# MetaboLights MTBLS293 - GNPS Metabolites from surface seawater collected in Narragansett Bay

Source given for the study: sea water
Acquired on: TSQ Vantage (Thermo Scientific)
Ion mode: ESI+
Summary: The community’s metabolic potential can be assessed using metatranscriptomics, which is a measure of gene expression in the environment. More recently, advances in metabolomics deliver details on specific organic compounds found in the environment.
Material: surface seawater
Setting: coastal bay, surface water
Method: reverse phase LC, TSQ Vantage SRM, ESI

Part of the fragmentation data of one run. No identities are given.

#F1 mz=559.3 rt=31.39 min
m/z: 559.4; Int: 1000 / m/z: 423.0; Int: 912 / m/z: 540.4; Int: 693 / m/z: 491.1; Int: 685 /
m/z: 541.4; Int: 634 / m/z: 490.6; Int: 517 / m/z: 497.5; Int: 380 / m/z: 501.4; Int: 348 /
m/z: 477.3; Int: 298 / m/z: 525.5; Int: 295 / m/z: 269.1; Int: 251 / m/z: 514.0; Int: 235 /
m/z: 311.3; Int: 227 / m/z: 514.6; Int: 220 / m/z: 317.2; Int: 216 / m/z: 513.2; Int: 214 /
m/z: 442.3; Int: 213 / m/z: 259.9; Int: 200

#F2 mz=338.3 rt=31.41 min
m/z: 322.3; Int: 1000 / m/z: 304.3; Int: 824 / m/z: 321.3; Int: 725 / m/z: 303.3; Int: 441 /
m/z: 256.3; Int: 391 / m/z: 257.2; Int: 143 / m/z: 212.1; Int: 72 / m/z: 163.2; Int: 68 /
m/z: 149.2; Int: 63 / m/z: 171.2; Int: 62 / m/z: 227.3; Int: 62 / m/z: 255.0; Int: 61 /
m/z: 283.3; Int: 59 / m/z: 241.2; Int: 58 / m/z: 254.2; Int: 57 / m/z: 185.1; Int: 50 /
m/z: 109.0; Int: 49 / m/z: 205.1; Int: 47

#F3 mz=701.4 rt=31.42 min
m/z: 701.4; Int: 1000 / m/z: 633.0; Int: 127 / m/z: 683.3; Int: 120 / m/z: 641.2; Int: 99 /
m/z: 644.6; Int: 89 / m/z: 564.8; Int: 62 / m/z: 643.4; Int: 55 / m/z: 591.3; Int: 50 /
m/z: 330.9; Int: 47 / m/z: 299.3; Int: 43 / m/z: 554.7; Int: 41 / m/z: 489.2; Int: 37 /
m/z: 356.2; Int: 36 / m/z: 421.2; Int: 33 / m/z: 654.5; Int: 33 / m/z: 541.6; Int: 33 /
m/z: 655.6; Int: 33 / m/z: 684.6; Int: 33

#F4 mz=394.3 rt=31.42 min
m/z: 394.3; Int: 1000 / m/z: 282.2; Int: 644 / m/z: 281.2; Int: 158 / m/z: 323.2; Int: 88 /
m/z: 322.2; Int: 73 / m/z: 377.3; Int: 73 / m/z: 217.0; Int: 67 / m/z: 216.1; Int: 67 /
m/z: 230.1; Int: 63 / m/z: 338.3; Int: 60 / m/z: 257.1; Int: 59 / m/z: 177.0; Int: 49 /
m/z: 353.0; Int: 44 / m/z: 127.9; Int: 43 / m/z: 376.4; Int: 43 / m/z: 348.4; Int: 42 /
m/z: 258.1; Int: 39 / m/z: 272.2; Int: 37

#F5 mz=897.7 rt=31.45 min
m/z: 642.5; Int: 1000 / m/z: 616.5; Int: 485 / m/z: 641.5; Int: 361 / m/z: 614.5; Int: 205 /
m/z: 615.7; Int: 151 / m/z: 613.4; Int: 148 / m/z: 319.2; Int: 127 / m/z: 643.6; Int: 116 /
m/z: 841.6; Int: 112 / m/z: 322.1; Int: 105 / m/z: 320.3; Int: 84 / m/z: 600.5; Int: 78 /
m/z: 481.8; Int: 51 / m/z: 321.4; Int: 44 / m/z: 880.8; Int: 41 / m/z: 599.3; Int: 38 /
m/z: 583.5; Int: 37 / m/z: 579.9; Int: 36

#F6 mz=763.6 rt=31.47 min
m/z: 393.2; Int: 1000 / m/z: 703.5; Int: 712 / m/z: 702.9; Int: 235 / m/z: 745.5; Int: 186 /
m/z: 642.8; Int: 176 / m/z: 391.3; Int: 132 / m/z: 455.6; Int: 125 / m/z: 718.3; Int: 119 /
m/z: 705.4; Int: 114 / m/z: 604.5; Int: 109 / m/z: 647.2; Int: 104 / m/z: 675.6; Int: 103 /
m/z: 507.2; Int: 102 / m/z: 643.7; Int: 96 / m/z: 352.8; Int: 89 / m/z: 606.2; Int: 78 /
m/z: 499.0; Int: 74 / m/z: 621.7; Int: 69

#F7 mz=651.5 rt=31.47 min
m/z: 651.6; Int: 1000 / m/z: 514.8; Int: 776 / m/z: 591.3; Int: 479 / m/z: 339.3; Int: 294 /
m/z: 633.4; Int: 229 / m/z: 582.7; Int: 204 / m/z: 447.0; Int: 155 / m/z: 216.2; Int: 125 /
m/z: 475.0; Int: 90 / m/z: 551.4; Int: 75 / m/z: 532.7; Int: 75 / m/z: 489.7; Int: 73 /
m/z: 498.9; Int: 61 / m/z: 583.4; Int: 58 / m/z: 455.6; Int: 58 / m/z: 594.2; Int: 57 /
m/z: 534.9; Int: 56 / m/z: 547.1; Int: 52

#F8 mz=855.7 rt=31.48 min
m/z: 599.3; Int: 1000 / m/z: 600.5; Int: 978 / m/z: 578.5; Int: 686 / m/z: 573.4; Int: 478 /
m/z: 577.6; Int: 418 / m/z: 721.0; Int: 362 / m/z: 799.5; Int: 233 / m/z: 490.2; Int: 228 /
m/z: 601.3; Int: 219 / m/z: 351.1; Int: 196 / m/z: 693.3; Int: 185 / m/z: 559.7; Int: 173 /
m/z: 685.6; Int: 141 / m/z: 580.2; Int: 140 / m/z: 815.3; Int: 127 / m/z: 401.3; Int: 119 /
m/z: 731.0; Int: 114 / m/z: 485.4; Int: 111

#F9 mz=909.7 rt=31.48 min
m/z: 613.4; Int: 1000 / m/z: 653.5; Int: 669 / m/z: 627.4; Int: 319 / m/z: 654.9; Int: 90 /
m/z: 625.8; Int: 85 / m/z: 605.6; Int: 60 / m/z: 909.5; Int: 55 / m/z: 319.2; Int: 54 /
m/z: 614.5; Int: 53 / m/z: 460.5; Int: 52 / m/z: 654.3; Int: 39 / m/z: 639.6; Int: 38 /
m/z: 655.7; Int: 38 / m/z: 848.3; Int: 36 / m/z: 641.5; Int: 34 / m/z: 638.4; Int: 30 /
m/z: 359.4; Int: 29 / m/z: 618.4; Int: 27

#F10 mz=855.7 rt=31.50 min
m/z: 855.6; Int: 1000 / m/z: 599.4; Int: 103 / m/z: 577.5; Int: 56 / m/z: 787.7; Int: 48 /
m/z: 718.7; Int: 34 / m/z: 573.6; Int: 26 / m/z: 669.7; Int: 19 / m/z: 786.6; Int: 16 /
m/z: 787.2; Int: 14 / m/z: 582.9; Int: 12 / m/z: 619.3; Int: 11 / m/z: 837.7; Int: 10 /
m/z: 535.3; Int: 10 / m/z: 321.2; Int: 10 / m/z: 741.6; Int: 10 / m/z: 373.3; Int: 9 /
m/z: 765.6; Int: 9 / m/z: 815.6; Int: 8

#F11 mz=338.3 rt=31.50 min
m/z: 322.2; Int: 1000 / m/z: 323.3; Int: 916 / m/z: 304.3; Int: 753 / m/z: 305.3; Int: 585 /
m/z: 257.2; Int: 115 / m/z: 210.1; Int: 76 / m/z: 269.2; Int: 66 / m/z: 149.2; Int: 58 /
m/z: 164.2; Int: 54 / m/z: 241.2; Int: 53 / m/z: 196.2; Int: 50 / m/z: 226.1; Int: 48 /
m/z: 178.1; Int: 47 / m/z: 256.2; Int: 46 / m/z: 136.1; Int: 46 / m/z: 228.3; Int: 45 /
m/z: 156.0; Int: 44 / m/z: 206.0; Int: 41

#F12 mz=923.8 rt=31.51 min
m/z: 641.5; Int: 1000 / m/z: 642.5; Int: 901 / m/z: 640.5; Int: 839 / m/z: 639.6; Int: 294 /
m/z: 319.3; Int: 240 / m/z: 320.2; Int: 212 / m/z: 841.9; Int: 191 / m/z: 865.4; Int: 145 /
m/z: 628.4; Int: 116 / m/z: 788.6; Int: 108 / m/z: 856.8; Int: 100 / m/z: 643.4; Int: 81 /
m/z: 622.4; Int: 80 / m/z: 857.5; Int: 80 / m/z: 657.6; Int: 71 / m/z: 783.5; Int: 65 /
m/z: 889.5; Int: 61 / m/z: 879.9; Int: 60

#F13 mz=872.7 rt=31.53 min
m/z: 872.5; Int: 1000 / m/z: 615.5; Int: 310 / m/z: 873.1; Int: 211 / m/z: 321.3; Int: 80 /
m/z: 319.2; Int: 34 / m/z: 734.6; Int: 21 / m/z: 652.5; Int: 15 / m/z: 335.5; Int: 15 /
m/z: 761.9; Int: 14 / m/z: 322.3; Int: 14 / m/z: 786.4; Int: 11 / m/z: 794.9; Int: 11 /
m/z: 674.9; Int: 10 / m/z: 744.6; Int: 9 / m/z: 573.5; Int: 8 / m/z: 593.4; Int: 8 /
m/z: 827.0; Int: 7 / m/z: 736.2; Int: 7

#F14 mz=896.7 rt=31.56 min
m/z: 896.6; Int: 1000 / m/z: 639.4; Int: 384 / m/z: 613.4; Int: 171 / m/z: 319.3; Int: 119 /
m/z: 878.0; Int: 22 / m/z: 599.6; Int: 21 / m/z: 836.1; Int: 17 / m/z: 614.3; Int: 15 /
m/z: 784.8; Int: 10 / m/z: 523.7; Int: 10 / m/z: 526.1; Int: 8 / m/z: 760.7; Int: 6 /
m/z: 887.1; Int: 6

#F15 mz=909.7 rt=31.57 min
m/z: 614.4; Int: 1000 / m/z: 655.6; Int: 434 / m/z: 653.4; Int: 372 / m/z: 613.5; Int: 364 /
m/z: 654.5; Int: 319 / m/z: 615.6; Int: 281 / m/z: 626.5; Int: 159 / m/z: 628.4; Int: 154 /
m/z: 603.3; Int: 98 / m/z: 775.4; Int: 91 / m/z: 627.5; Int: 91 / m/z: 319.3; Int: 88 /
m/z: 839.8; Int: 84 / m/z: 893.5; Int: 74 / m/z: 841.6; Int: 72 / m/z: 483.5; Int: 59 /
m/z: 823.7; Int: 58 / m/z: 851.5; Int: 54

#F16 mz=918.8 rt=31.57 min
m/z: 918.9; Int: 1000 / m/z: 858.4; Int: 733 / m/z: 859.6; Int: 481 / m/z: 900.7; Int: 411 /
m/z: 883.4; Int: 279 / m/z: 583.5; Int: 264 / m/z: 435.9; Int: 242 / m/z: 875.8; Int: 216 /
m/z: 631.3; Int: 199 / m/z: 841.1; Int: 191 / m/z: 901.3; Int: 187 / m/z: 766.4; Int: 182 /
m/z: 633.8; Int: 158 / m/z: 850.9; Int: 157 / m/z: 692.4; Int: 153 / m/z: 303.5; Int: 128 /
m/z: 598.3; Int: 124 / m/z: 724.5; Int: 115

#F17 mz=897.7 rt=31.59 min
m/z: 641.4; Int: 1000 / m/z: 613.5; Int: 396 / m/z: 615.4; Int: 389 / m/z: 321.3; Int: 308 /
m/z: 642.6; Int: 128 / m/z: 319.3; Int: 114 / m/z: 616.4; Int: 94 / m/z: 640.1; Int: 44 /
m/z: 599.4; Int: 40 / m/z: 577.5; Int: 35 / m/z: 614.8; Int: 32 / m/z: 320.3; Int: 31 /
m/z: 601.6; Int: 30 / m/z: 672.7; Int: 25 / m/z: 840.6; Int: 23 / m/z: 322.3; Int: 22 /
m/z: 640.6; Int: 17 / m/z: 880.5; Int: 16

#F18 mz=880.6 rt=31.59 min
m/z: 880.4; Int: 1000 / m/z: 820.5; Int: 215 / m/z: 580.4; Int: 147 / m/z: 623.6; Int: 113 /
m/z: 605.7; Int: 104 / m/z: 862.3; Int: 88 / m/z: 760.4; Int: 82 / m/z: 720.1; Int: 79 /
m/z: 743.6; Int: 68 / m/z: 819.7; Int: 65 / m/z: 521.5; Int: 62 / m/z: 833.7; Int: 57 /
m/z: 744.4; Int: 56 / m/z: 699.2; Int: 53 / m/z: 812.4; Int: 51 / m/z: 675.4; Int: 47 /
m/z: 431.0; Int: 46 / m/z: 303.4; Int: 45

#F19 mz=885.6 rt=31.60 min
m/z: 658.3; Int: 1000 / m/z: 657.3; Int: 424 / m/z: 632.3; Int: 317 / m/z: 631.3; Int: 185 /
m/z: 724.5; Int: 114 / m/z: 496.4; Int: 48 / m/z: 633.4; Int: 22 / m/z: 469.2; Int: 21 /
m/z: 470.3; Int: 20 / m/z: 405.1; Int: 19 / m/z: 750.6; Int: 17 / m/z: 659.3; Int: 17 /
m/z: 751.5; Int: 12 / m/z: 756.1; Int: 12 / m/z: 856.2; Int: 12 / m/z: 567.4; Int: 11

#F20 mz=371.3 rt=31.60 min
m/z: 259.0; Int: 1000 / m/z: 146.9; Int: 551 / m/z: 129.0; Int: 410 / m/z: 240.8; Int: 281 /
m/z: 371.3; Int: 241 / m/z: 111.0; Int: 205 / m/z: 353.2; Int: 139 / m/z: 254.8; Int: 136 /
m/z: 303.0; Int: 78 / m/z: 352.5; Int: 69 / m/z: 245.0; Int: 40 / m/z: 220.2; Int: 40 /
m/z: 327.2; Int: 38 / m/z: 342.4; Int: 38 / m/z: 355.2; Int: 37 / m/z: 328.4; Int: 34 /
m/z: 291.0; Int: 31 / m/z: 354.3; Int: 29

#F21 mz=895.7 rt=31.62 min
m/z: 895.6; Int: 1000 / m/z: 775.5; Int: 8 / m/z: 639.5; Int: 7 / m/z: 613.6; Int: 7 /
m/z: 865.6; Int: 6

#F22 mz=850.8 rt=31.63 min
m/z: 577.6; Int: 1000 / m/z: 850.8; Int: 514 / m/z: 551.5; Int: 342 / m/z: 793.5; Int: 152 /
m/z: 790.3; Int: 116 / m/z: 734.5; Int: 92 / m/z: 730.3; Int: 92 / m/z: 833.6; Int: 70 /
m/z: 706.5; Int: 67 / m/z: 791.0; Int: 44 / m/z: 782.3; Int: 43 / m/z: 336.2; Int: 41 /
m/z: 676.4; Int: 33 / m/z: 593.8; Int: 32 / m/z: 698.7; Int: 29 / m/z: 666.3; Int: 29 /
m/z: 792.7; Int: 26 / m/z: 714.2; Int: 24

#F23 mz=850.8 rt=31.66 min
m/z: 578.5; Int: 1000 / m/z: 850.8; Int: 401 / m/z: 577.5; Int: 384 / m/z: 731.5; Int: 276 /
m/z: 791.2; Int: 245 / m/z: 791.8; Int: 215 / m/z: 834.5; Int: 212 / m/z: 815.6; Int: 152 /
m/z: 834.0; Int: 140 / m/z: 783.8; Int: 104 / m/z: 551.6; Int: 99 / m/z: 833.4; Int: 80 /
m/z: 552.4; Int: 70 / m/z: 675.5; Int: 68 / m/z: 481.1; Int: 63 / m/z: 445.4; Int: 62 /
m/z: 598.5; Int: 58 / m/z: 569.6; Int: 54

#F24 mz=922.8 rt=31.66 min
m/z: 922.7; Int: 1000 / m/z: 639.5; Int: 375 / m/z: 319.3; Int: 49 / m/z: 786.7; Int: 22 /
m/z: 653.9; Int: 18 / m/z: 890.0; Int: 17 / m/z: 876.1; Int: 16 / m/z: 429.4; Int: 14 /
m/z: 886.7; Int: 14 / m/z: 651.0; Int: 13 / m/z: 359.0; Int: 13 / m/z: 641.6; Int: 12 /
m/z: 862.6; Int: 12 / m/z: 652.3; Int: 10 / m/z: 877.0; Int: 8 / m/z: 640.3; Int: 8 /
m/z: 854.6; Int: 8 / m/z: 904.6; Int: 8

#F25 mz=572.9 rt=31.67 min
m/z: 318.9; Int: 1000 / m/z: 317.0; Int: 306 / m/z: 411.1; Int: 106 / m/z: 318.0; Int: 87 /
m/z: 436.8; Int: 57 / m/z: 531.3; Int: 50 / m/z: 513.4; Int: 33 / m/z: 454.9; Int: 27 /
m/z: 554.8; Int: 27 / m/z: 395.3; Int: 25 / m/z: 529.6; Int: 25 / m/z: 504.9; Int: 24 /
m/z: 316.1; Int: 23 / m/z: 405.5; Int: 22 / m/z: 465.4; Int: 22 / m/z: 543.5; Int: 20 /
m/z: 375.1; Int: 20 / m/z: 555.4; Int: 18

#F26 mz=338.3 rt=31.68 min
m/z: 321.2; Int: 1000 / m/z: 303.3; Int: 767 / m/z: 256.2; Int: 295 / m/z: 240.1; Int: 80 /
m/z: 268.2; Int: 79 / m/z: 254.2; Int: 64 / m/z: 226.1; Int: 62 / m/z: 282.3; Int: 60 /
m/z: 149.0; Int: 58 / m/z: 338.2; Int: 57 / m/z: 163.1; Int: 48 / m/z: 198.1; Int: 47 /
m/z: 191.2; Int: 39 / m/z: 177.1; Int: 39 / m/z: 205.2; Int: 39 / m/z: 135.0; Int: 37 /
m/z: 212.2; Int: 34 / m/z: 121.1; Int: 30

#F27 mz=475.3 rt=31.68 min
m/z: 475.3; Int: 1000 / m/z: 457.3; Int: 105 / m/z: 458.5; Int: 20 / m/z: 394.3; Int: 19 /
m/z: 365.4; Int: 11 / m/z: 434.3; Int: 10 / m/z: 415.2; Int: 10 / m/z: 417.1; Int: 9 /
m/z: 456.2; Int: 8 / m/z: 393.2; Int: 7 / m/z: 361.3; Int: 6 / m/z: 392.4; Int: 5 /
m/z: 356.1; Int: 5 / m/z: 431.8; Int: 5 / m/z: 258.3; Int: 5

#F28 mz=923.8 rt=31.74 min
m/z: 641.5; Int: 1000 / m/z: 639.6; Int: 570 / m/z: 319.3; Int: 254 / m/z: 864.5; Int: 75 /
m/z: 640.4; Int: 63 / m/z: 321.3; Int: 62 / m/z: 627.6; Int: 58 / m/z: 834.5; Int: 51 /
m/z: 625.4; Int: 51 / m/z: 613.5; Int: 32 / m/z: 512.4; Int: 26 / m/z: 639.0; Int: 25 /
m/z: 642.7; Int: 23 / m/z: 856.5; Int: 17 / m/z: 610.6; Int: 16 / m/z: 788.4; Int: 15 /
m/z: 650.5; Int: 12 / m/z: 355.2; Int: 12

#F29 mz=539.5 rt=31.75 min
m/z: 311.2; Int: 1000 / m/z: 521.4; Int: 970 / m/z: 285.2; Int: 755 / m/z: 539.4; Int: 152 /
m/z: 229.1; Int: 119 / m/z: 522.2; Int: 92 / m/z: 505.5; Int: 85 / m/z: 479.7; Int: 84 /
m/z: 479.1; Int: 83 / m/z: 210.9; Int: 75 / m/z: 469.1; Int: 73 / m/z: 402.9; Int: 68 /
m/z: 481.1; Int: 65 / m/z: 495.1; Int: 58 / m/z: 385.1; Int: 58 / m/z: 431.4; Int: 57 /
m/z: 411.4; Int: 52 / m/z: 440.4; Int: 48

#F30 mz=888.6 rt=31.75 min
m/z: 888.5; Int: 1000 / m/z: 659.3; Int: 977 / m/z: 658.3; Int: 681 / m/z: 633.4; Int: 387 /
m/z: 632.4; Int: 267 / m/z: 657.3; Int: 141 / m/z: 725.4; Int: 116 / m/z: 631.4; Int: 102 /
m/z: 497.4; Int: 35 / m/z: 660.3; Int: 30 / m/z: 634.3; Int: 17 / m/z: 470.3; Int: 17 /
m/z: 496.1; Int: 15 / m/z: 405.2; Int: 14 / m/z: 726.4; Int: 13 / m/z: 495.4; Int: 13 /
m/z: 723.6; Int: 11 / m/z: 407.1; Int: 10
